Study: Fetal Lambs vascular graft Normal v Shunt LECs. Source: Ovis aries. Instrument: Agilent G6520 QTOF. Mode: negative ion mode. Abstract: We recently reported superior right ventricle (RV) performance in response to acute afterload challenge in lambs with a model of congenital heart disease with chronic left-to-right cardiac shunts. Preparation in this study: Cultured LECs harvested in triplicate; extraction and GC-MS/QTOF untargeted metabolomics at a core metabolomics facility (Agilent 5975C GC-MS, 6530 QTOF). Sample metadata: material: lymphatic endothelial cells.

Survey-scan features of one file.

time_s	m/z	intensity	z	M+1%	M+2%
921	195.908	8.0e2	-	-	-
922	195.905	9.7e2	-	-	-
922	325.183	9.2e2	-	-	-
922	280.235	9.0e2	-	-	-
923	388.967	7.9e2	-	-	-
923	208.935	7.9e2	-	-	-
924	262.930	9.2e2	-	-	-
924	233.046	8.3e2	-	-	-
926	276.946	8.0e2	-	-	-
926	474.841	7.6e2	-	-	-
928	410.843	1.2e3	-	-	-
928	414.814	1.1e3	-	-	-
928	311.174	1.1e3	-	-	-
928	223.022	7.6e2	-	-	-
929	198.955	9.3e2	-	-	-
929	338.965	9.3e2	-	-	-
929	174.961	7.8e2	-	-	-
930	178.864	7.8e2	-	-	-
931	176.043	1.0e3	-	-	-
932	325.178	1.2e3	-	-	-
932	310.898	8.1e2	-	-	-
933	192.886	1.2e3	-	-	-
933	176.895	9.8e2	-	-	-
933	276.945	8.6e2	-	-	-
935	691.974	1.0e3	-	-	-
935	434.860	7.6e2	-	-	-
936	258.918	1.6e3	-	-	-
936	474.842	8.0e2	-	-	-
937	116.960	1.2e3	-	-	-
937	116.072	1.2e3	-	-	-
939	174.956	9.9e2	-	-	-
939	194.987	8.5e2	-	-	-
940	173.958	1.3e3	-	-	-
940	807.987	1.2e3	-	-	-
940	323.013	7.7e2	-	-	-
941	252.905	1.4e3	-	-	-
941	172.828	1.1e3	-	-	-
941	410.844	9.2e2	-	-	-
941	201.110	8.3e2	-	-	-
941	188.939	7.6e2	-	-	-
942	223.029	9.6e2	-	-	-
942	350.858	9.4e2	-	-	-
943	424.835	1.1e3	-	-	-
943	155.947	9.7e2	-	-	-
943	130.991	8.9e2	-	-	-
944	208.933	8.7e2	-	-	-
945	201.028	1.1e3	-	-	-
946	122.967	1.6e3	-	-	-
946	134.875	1.1e3	-	-	-
946	420.848	9.4e2	-	-	-
946	300.992	9.2e2	-	-	-
946	280.236	8.3e2	-	-	-
947	396.213	9.7e2	-	-	-
947	436.859	9.4e2	-	-	-
947	130.994	8.9e2	-	-	-
948	194.987	1.0e3	-	-	-
948	396.854	9.9e2	-	-	-
948	116.026	9.8e2	-	-	-
950	152.986	1.0e3	-	-	-
950	238.980	9.1e2	-	-	-
951	227.201	1.1e3	-	-	-
952	138.941	8.2e2	-	-	-
952	581.361	7.8e2	-	-	-
953	422.841	9.3e2	-	-	-
954	408.853	1.2e3	-	-	-
955	292.888	1.2e3	-	-	-
955	116.961	1.1e3	-	-	-
956	136.935	1.6e3	-	-	-
956	133.010	9.7e2	-	-	-
956	352.852	8.8e2	-	-	-
956	407.278	8.0e2	-	-	-
957	122.031	1.0e3	-	-	-
957	416.808	8.9e2	-	-	-
958	194.994	1.5e3	-	-	-
958	325.185	8.4e2	-	-	-
959	129.091	8.6e2	-	-	-
959	243.965	7.7e2	-	-	-
960	396.857	1.1e3	-	-	-
960	209.004	9.0e2	-	-	-
960	408.859	8.5e2	-	-	-
962	412.826	1.1e3	-	-	-
962	436.857	9.1e2	-	-	-
962	180.860	7.8e2	-	-	-
963	396.850	9.5e2	-	-	-
964	1015.988	1.0e3	-	-	-
965	139.004	1.2e3	-	-	-
965	410.838	1.1e3	-	-	-
965	256.238	1.0e3	-	-	-
965	396.218	9.7e2	-	-	-
965	155.946	8.6e2	-	-	-
966	336.896	1.1e3	-	-	-
966	284.268	9.7e2	-	-	-
970	141.005	1.5e3	-	-	-
970	428.981	1.2e3	-	-	-
970	269.014	1.1e3	-	-	-
970	196.876	8.8e2	-	-	-
970	250.015	8.2e2	-	-	-
971	306.997	9.0e2	-	-	-
971	553.069	7.9e2	-	-	-
973	193.985	1.5e3	-	-	-
